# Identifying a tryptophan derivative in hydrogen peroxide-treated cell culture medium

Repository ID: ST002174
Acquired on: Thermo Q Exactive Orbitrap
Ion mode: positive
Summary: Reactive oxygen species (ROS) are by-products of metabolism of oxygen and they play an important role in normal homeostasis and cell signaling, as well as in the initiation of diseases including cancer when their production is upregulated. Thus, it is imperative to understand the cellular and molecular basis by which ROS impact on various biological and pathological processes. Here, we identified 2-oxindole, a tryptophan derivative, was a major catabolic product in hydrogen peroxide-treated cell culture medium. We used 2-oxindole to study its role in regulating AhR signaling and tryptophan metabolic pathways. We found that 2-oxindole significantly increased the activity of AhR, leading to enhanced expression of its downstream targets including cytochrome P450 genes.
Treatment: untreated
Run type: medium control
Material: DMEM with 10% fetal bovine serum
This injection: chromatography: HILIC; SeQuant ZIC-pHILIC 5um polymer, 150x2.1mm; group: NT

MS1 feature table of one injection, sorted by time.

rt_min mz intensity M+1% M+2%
3.35 101.0713 8.5e5 - -
3.35 140.0817 5.5e5 - -
3.35 112.0872 5.2e5 - -
3.35 84.0562 5.2e5 - -
3.35 156.1381 4.6e5 7 35
3.37 239.1482 2.5e7 11 1
3.37 256.1746 1.6e7 10 1
3.37 176.0736 3.9e6 4 3
3.37 159.1125 1.8e6 4 -
3.37 180.0807 8.9e5 - -
3.37 275.1414 8.3e5 - -
3.37 265.1637 5.6e5 - -
3.37 184.0601 4.2e5 - -
3.37 215.1385 4.2e5 - -
3.37 198.1484 4.0e5 - -
3.40 194.1172 5.9e5 - -
3.45 98.0717 5.7e5 - -
3.52 234.0764 1.4e6 5 3
3.52 192.1591 1.1e6 6 -
3.52 213.0978 6.8e5 - -
3.52 123.0404 4.1e5 - -
3.58 117.1023 1.1e6 3 -
3.61 195.1221 2.9e7 9 1
3.61 212.1484 4.0e6 6 -
3.61 258.1480 7.4e5 15 -
3.61 133.0858 5.3e5 6 -
3.67 114.0914 1.9e6 4 -
3.67 145.0968 1.7e6 4 -
3.69 143.1176 1.7e6 5 -
3.69 162.0579 1.5e6 4 -
3.76 160.0753 2.5e6 8 -
3.76 267.1442 5.1e5 10 -
3.80 181.0256 1.6e6 3 -
3.80 198.0520 7.9e5 4 -
4.02 151.0961 7.3e6 - -
4.02 168.1226 3.2e6 4 -
4.05 100.0760 5.8e5 - -
4.05 89.0602 5.2e5 3 -
4.09 152.0995 4.7e5 - -
4.09 130.0862 4.2e5 4 -
4.25 299.0929 1.6e6 - -
4.25 300.0900 1.1e6 9 3
4.25 298.0958 6.5e5 - -
4.25 181.1079 5.6e5 - -
4.30 144.9818 9.1e6 4 48
4.30 233.9141 1.2e6 - -
4.30 235.9122 1.1e6 4 17
4.39 159.1124 8.1e5 - -
4.41 131.0813 6.2e6 4 -
4.41 88.0761 1.8e6 4 -
4.41 174.0545 1.5e6 - -
4.41 123.0794 5.0e5 - -
4.41 123.0300 4.2e5 - -
4.43 89.0714 2.3e6 3 -
4.50 123.0798 2.0e6 - -
4.50 146.0597 1.0e6 7 -
4.54 123.0803 2.1e6 8 -
4.54 123.0289 4.7e5 - -
4.57 79.0217 9.6e6 1 4
4.59 124.0523 1.2e6 7 -
4.61 123.0551 2.0e8 7 -
4.61 119.0605 4.8e5 8 -
4.63 164.0813 4.2e5 - -
4.67 123.0305 2.1e6 9 -
4.67 123.1294 4.8e5 - -
4.75 167.0922 2.5e7 7 -
4.83 148.0423 9.7e5 - -
4.83 263.0952 9.5e5 10 4
4.88 170.1171 4.7e5 6 -
4.90 246.1692 9.0e5 - -
4.90 158.1536 7.4e5 - -
4.90 69.0453 3.9e5 - -
4.92 126.0661 2.0e6 4 -
4.99 130.0861 7.7e5 4 -
5.03 148.0965 8.3e5 4 -
5.10 128.9534 4.1e5 - -
5.23 202.1796 2.1e6 9 -
5.23 139.0500 4.8e5 3 -
5.30 134.0810 4.9e5 3 -
5.46 168.0652 5.5e5 5 -
5.60 232.1538 2.1e6 9 -
5.92 269.1001 3.7e6 7 6
5.92 270.0972 2.5e6 8 1
5.92 268.1032 1.8e6 - -
5.92 92.0374 5.6e5 - -
6.00 134.0268 4.3e6 3 3
6.00 138.0339 1.6e6 - -
6.00 88.0220 9.8e5 - -
6.00 261.2239 5.7e5 15 4
6.09 305.1234 1.4e7 15 1
6.11 220.1173 2.2e7 10 -
6.11 132.0654 8.3e5 - -
6.11 202.1069 4.0e5 8 -
6.18 242.0992 3.9e6 7 -
6.22 150.1122 4.9e6 5 -
6.27 137.0586 3.0e6 4 7
6.27 138.0556 2.2e6 4 -
6.27 136.0616 1.6e6 3 7
6.29 171.1488 9.4e5 6 -
6.38 237.0863 6.1e5 9 -
6.42 328.1380 4.3e5 14 -
6.45 218.1381 5.5e5 8 -
6.52 114.0663 2.4e6 3 -
6.65 166.0469 7.4e5 - -
6.75 212.0943 2.1e7 - -
6.75 171.1124 1.3e6 8 -
6.75 98.0716 8.0e5 - -
6.75 214.0901 6.7e5 - -
6.75 112.0871 5.0e5 - -
6.75 305.1231 4.4e5 - -
6.79 166.0472 2.0e6 11 -
6.79 120.0571 8.9e5 - -
6.79 149.0230 6.4e5 8 -
6.81 103.0544 6.8e6 6 -
6.81 149.0594 8.4e5 7 -
6.81 188.0676 5.4e5 9 -
6.81 331.1275 5.2e5 20 -
6.83 166.0857 1.9e8 10 -
6.83 120.0807 7.4e7 9 -
6.83 118.0652 2.0e6 6 2
6.83 294.1535 1.2e6 - -
6.83 107.0494 8.3e5 7 -
6.83 111.0813 8.1e5 - -
6.83 144.0805 6.6e5 13 -
6.86 176.1129 4.4e7 0 -
6.86 129.1044 1.3e7 - -
6.86 175.1097 3.1e6 - -
6.86 131.0490 1.0e6 7 -
6.86 167.0833 8.6e5 - -
6.86 128.1012 7.2e5 - -
6.86 207.1120 6.2e5 7 -
6.86 210.0494 4.9e5 - -
6.88 166.1253 1.4e6 13 -
6.88 120.1052 6.4e5 10 -
7.00 114.0551 2.1e6 4 -
7.00 115.0521 1.6e6 - -
7.11 113.0478 8.6e5 3 -
7.11 112.0508 8.5e5 - -
7.13 124.0869 5.9e5 - -
7.13 168.0762 5.9e5 - -
7.22 139.0976 3.0e6 4 -
7.22 221.0912 5.4e5 10 -
7.28 132.1291 2.0e6 - -
7.30 132.0747 1.4e6 - -
7.30 220.0937 6.7e5 9 -
7.34 86.0824 5.2e5 - -
7.36 138.1155 9.1e5 - -
7.36 86.1111 5.2e5 - -
7.36 192.0648 4.9e5 - -
7.36 231.0731 4.6e5 16 -
7.38 139.1187 2.7e7 0 -
7.38 209.0914 4.6e6 7 -
7.38 132.0741 2.1e6 7 -
7.38 132.1294 1.1e6 11 -
7.38 134.1057 6.2e5 - -
7.53 204.1224 3.8e6 7 -
7.55 131.0469 9.0e6 3 -
7.55 130.0499 1.1e6 - -
7.55 237.0860 3.9e5 11 -
7.57 292.0659 2.0e6 - -
7.57 291.0688 1.6e6 8 12
7.57 85.0420 9.3e5 3 -
7.57 308.0398 4.4e5 - -
7.59 163.0726 4.0e6 4 -
7.59 270.0840 2.5e6 - -
7.59 139.0397 6.2e5 - -
7.61 138.0425 6.0e6 4 -
7.61 137.0455 5.1e6 - -
7.61 269.0870 2.0e6 8 12
7.61 132.0737 9.7e5 - -
7.70 86.1110 6.1e5 - -
7.72 190.0833 4.0e5 11 -
7.74 132.1293 2.2e6 7 -
7.76 86.0969 5.4e7 6 1
7.76 87.0939 7.5e6 5 -
7.78 132.1016 1.7e8 7 1
7.78 139.1187 2.7e7 0 -
7.78 133.0987 2.1e7 7 -
7.78 92.1106 1.0e7 - -
7.78 69.0705 1.1e6 5 -
7.78 138.1155 7.9e5 - -
7.82 118.0863 9.1e6 3 -
7.82 86.1114 7.3e5 8 -
7.82 86.0828 6.4e5 - -
7.85 132.0747 9.9e5 - -
7.85 280.1380 6.3e5 13 -
7.94 150.0909 5.3e5 - -
7.94 156.1065 4.2e5 - -
7.99 148.0602 7.2e5 - -
8.02 150.0580 5.8e7 6 5
8.02 133.0315 1.2e7 4 3
8.02 139.0499 3.9e6 4 -
8.02 109.0635 2.2e6 - -
8.02 155.0685 1.9e6 - -
8.04 156.0717 4.4e7 - -
8.04 138.0483 7.8e6 - -
8.04 104.0531 3.1e6 3 9
8.04 151.0552 2.9e6 3 3
8.04 158.0675 1.9e6 - -
8.04 102.0553 6.1e5 3 -
8.04 155.0748 5.3e5 - -
8.06 150.0244 6.3e5 7 6
8.08 188.0701 7.2e6 9 -
8.08 227.0783 8.6e5 - -
8.08 156.0361 4.6e5 - -
8.11 205.0965 1.3e7 10 -
8.11 88.0762 8.6e6 4 -
8.26 204.0863 5.5e5 - -
8.33 244.0785 7.1e5 7 -
8.40 234.0765 1.4e6 - -
8.49 217.0677 5.4e5 5 -
8.53 104.0709 1.8e6 3 -
8.53 127.0502 9.0e5 3 -
8.53 164.0665 6.5e5 - -
8.65 129.1021 1.2e6 3 -
8.76 118.1094 1.7e6 - -
8.78 118.1088 9.5e5 - -
8.78 72.0701 4.6e5 - -
8.80 118.0629 1.6e6 6 -
8.80 113.0348 7.8e5 - -
8.83 72.0924 4.9e5 5 5
8.87 118.0862 1.3e8 6 -
8.87 72.0813 3.1e7 0 -
8.87 124.0999 2.0e7 - -
8.87 119.0833 4.4e6 4 -
8.87 77.0918 3.6e6 - -
8.87 73.0847 1.3e6 2 -
8.87 73.0784 9.5e5 3 -
8.87 123.0967 5.0e5 - -
9.00 116.0940 8.5e5 - -
9.00 117.0912 8.1e5 - -
9.02 116.0477 1.8e6 - -
9.02 122.0600 9.1e5 - -
9.02 122.1094 5.1e5 - -
9.04 117.0446 1.6e6 7 -
9.07 117.0905 2.1e6 6 -
9.10 70.0657 7.3e6 4 3
9.10 116.0932 2.1e6 - -
9.10 122.0594 1.1e6 - -
9.10 121.0875 5.6e5 - -
9.12 117.0676 1.6e8 6 -
9.12 116.0707 1.6e8 3 6
9.12 122.0843 1.0e8 0 -
9.12 71.0627 7.4e6 3 -
9.12 75.0761 3.8e6 - -
9.12 121.0811 2.8e6 - -
9.14 183.0837 3.9e5 - -
9.17 116.0485 1.9e6 3 5
9.17 117.0451 1.8e6 5 -
9.17 117.0911 1.6e6 8 -
9.17 122.0604 1.2e6 - -
9.19 117.0904 2.0e6 - -
9.19 122.1089 1.1e6 - -
9.19 116.9985 4.5e5 - -
9.19 116.0025 4.5e5 - -
9.21 116.0482 1.6e6 5 6
9.21 116.0932 7.5e5 6 -
9.21 158.0919 5.3e5 6 -
9.23 244.0935 5.4e5 10 -
9.26 158.0924 5.1e5 - -
9.31 226.0442 5.6e5 - -
9.36 182.0807 8.7e7 10 -
9.36 165.0542 1.4e7 8 -
9.36 136.0754 1.3e7 7 -
9.36 123.0440 4.7e6 5 -
9.36 174.0845 2.5e6 - -
9.36 119.0492 2.4e6 5 -
9.36 147.0437 2.0e6 5 -
9.36 91.0547 1.7e6 4 -
9.36 204.0625 9.2e5 9 -
9.36 95.0496 8.9e5 6 -
9.38 198.0884 2.6e7 6 -
9.38 192.1078 2.0e7 0 -
9.38 145.0993 2.3e6 - -
9.38 234.0764 1.5e6 5 10
9.38 213.0977 1.2e6 - -
9.38 191.1046 1.0e6 - -
9.38 182.1255 9.2e5 10 -
9.38 214.0901 8.9e5 6 -
9.38 130.0675 6.0e5 - -
9.38 118.0652 5.4e5 7 -
9.41 100.1124 1.4e6 5 -
9.41 276.0653 8.9e5 5 4
9.48 182.1259 5.2e5 - -
9.48 92.0374 4.2e5 5 -
9.52 162.1121 8.5e6 6 -
9.52 173.0918 7.9e5 4 5
9.55 174.0887 6.9e5 6 -
9.59 146.1173 3.0e6 5 -
9.61 104.0709 1.5e6 - -
9.61 139.0177 7.9e5 - -
9.68 164.0666 7.7e5 - -
9.75 247.0571 1.2e6 5 1
9.78 386.1248 1.5e6 8 10
9.78 387.1218 1.0e6 8 3
9.78 385.1278 6.0e5 - -
9.78 166.0912 4.8e5 8 -
9.85 166.0528 7.7e7 6 5
9.85 188.0347 1.1e7 4 3
9.85 204.0086 8.0e5 3 5
9.85 102.0553 6.9e5 3 -
9.85 353.0800 4.8e5 10 9
9.85 331.0981 4.7e5 9 8
9.85 75.0269 4.6e5 - -
9.87 149.0264 4.9e6 3 3
9.87 74.0243 6.1e5 - -
9.89 172.0667 1.1e6 - -
9.89 166.0908 6.6e5 3 5
9.95 123.0404 1.2e6 8 2
9.95 143.0450 8.9e5 3 -
10.10 147.0221 1.0e6 3 2
10.10 205.0680 7.1e5 3 -
10.10 304.0995 6.4e5 9 -
10.12 253.1042 8.2e5 6 -
10.12 252.1072 6.8e5 6 8
10.15 282.1176 4.0e6 10 1
10.15 168.0764 1.5e6 5 1
10.38 185.1645 1.4e6 8 -
10.42 338.0491 1.0e6 - -
10.42 340.0463 8.0e5 - -
10.42 336.0522 4.6e5 - -
10.44 181.0372 4.3e5 - -
10.46 177.0432 1.5e6 - -
10.51 446.0525 4.2e5 - -
10.53 713.0654 4.8e6 11 72
10.53 711.0684 3.9e6 10 -
10.53 717.0593 2.1e6 7 39
10.53 709.0713 1.9e6 8 -
10.53 179.0402 1.6e6 - -
10.53 122.0812 6.7e5 - -
10.53 212.1752 6.0e5 14 -
10.53 552.0588 5.8e5 - -
10.56 349.0662 5.8e5 - -
10.56 554.0560 4.8e5 44 26
10.56 553.0575 4.5e5 - -
10.56 707.0742 4.4e5 - -
10.56 350.0634 4.4e5 - -
10.59 198.0967 6.6e5 - -
10.62 113.1075 7.2e5 - -
10.62 348.0691 3.9e5 - -
10.64 310.1252 1.5e6 13 -
10.64 124.9997 1.3e6 - -
10.64 258.2607 5.7e5 - -
10.67 258.1091 9.2e8 9 1
10.67 104.1072 1.3e7 4 -
10.67 184.0729 4.5e6 4 -
10.67 257.8828 1.8e6 - -
10.67 258.3344 1.6e6 - -
10.67 170.1647 8.7e5 - -
10.67 259.1865 5.8e5 - -
10.67 440.0599 5.0e5 - -
10.70 515.2114 9.1e6 16 4
10.70 336.0861 7.2e6 7 3
10.70 262.1018 6.3e6 16 -
10.70 526.1961 2.0e6 40 -
10.70 261.6035 1.2e6 - -
10.70 397.6449 1.2e6 34 -
10.70 283.1092 7.5e5 - -
10.70 446.1580 6.8e5 17 -
10.70 102.1280 4.8e5 - -
10.70 257.9578 4.5e5 - -
10.70 523.1979 4.5e5 - -
10.72 258.1844 7.7e6 10 -
10.72 362.0824 6.1e6 6 3
10.72 284.1054 3.9e6 8 -
10.72 269.0937 2.0e6 27 -
10.72 537.1934 2.0e6 21 -
10.72 389.1782 1.7e6 16 -
10.72 361.0860 1.4e6 - -
10.72 258.0376 1.2e6 - -
10.72 385.1528 9.0e5 - -
10.72 259.0355 6.3e5 - -
10.72 132.0657 6.0e5 - -
10.72 665.1130 5.4e5 - -
10.75 132.1039 3.8e6 4 -
10.75 132.0485 2.2e6 - -
10.75 120.0892 1.6e6 - -
10.75 120.0412 1.1e6 - -
10.75 296.0649 8.8e5 - -
10.75 277.0827 4.8e5 24 -
10.75 100.5641 4.4e5 - -
10.78 120.0655 1.2e8 4 -
10.78 102.0552 1.8e7 3 -
10.78 280.0910 1.3e7 6 -
10.78 74.0606 1.1e7 2 -
10.78 125.0759 4.8e6 - -
10.78 170.0572 1.1e6 - -
10.78 332.5607 5.9e5 - -
10.78 664.1149 4.3e5 - -
10.78 666.1101 4.2e5 23 -
10.78 107.0656 4.2e5 - -
10.81 132.0765 3.0e8 4 -
10.81 133.0736 1.0e7 3 -
10.81 120.0420 1.1e6 - -
10.81 114.0664 6.9e5 - -
10.81 333.0590 6.8e5 60 -
10.81 119.9936 4.0e5 - -
10.86 258.1815 5.6e5 - -
10.88 132.0492 3.2e6 4 -
10.88 132.1040 1.6e6 - -
